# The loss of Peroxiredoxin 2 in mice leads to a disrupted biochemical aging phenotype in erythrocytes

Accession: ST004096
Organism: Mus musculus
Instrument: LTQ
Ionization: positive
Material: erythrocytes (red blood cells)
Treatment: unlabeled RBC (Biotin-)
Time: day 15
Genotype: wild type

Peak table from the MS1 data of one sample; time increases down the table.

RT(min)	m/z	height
3.56	376.3	5.2e4
3.56	415.2	4.7e4
3.56	596.8	3.8e4
3.56	359.2	3.3e4
3.56	233.1	3.3e4
3.56	449.0	3.1e4
3.56	597.8	3.0e4
3.56	228.0	3.0e4
3.56	241.0	2.7e4
3.56	336.7	2.6e4
3.56	430.4	2.5e4
3.56	413.0	2.4e4
3.56	578.0	2.1e4
3.56	314.1	2.1e4
3.56	433.0	1.6e4
3.56	451.2	1.3e4
3.56	398.2	1.2e4
3.56	358.2	1.2e4
3.56	344.1	1.1e4
3.56	390.2	1.1e4
3.56	516.9	1.0e4
3.56	603.0	8.9e3
3.56	605.9	7.7e3
3.56	457.7	7.6e3
3.57	445.0	6.0e4
3.57	448.2	4.4e4
3.57	464.0	4.3e4
3.57	418.2	4.0e4
3.57	416.2	4.0e4
3.57	427.2	3.9e4
3.57	444.1	3.3e4
3.57	422.1	2.8e4
3.57	399.2	2.6e4
3.57	414.2	2.2e4
3.57	593.9	2.0e4
3.57	429.2	1.8e4
3.57	430.1	1.7e4
3.57	606.3	1.7e4
3.57	408.4	1.6e4
3.57	563.1	1.6e4
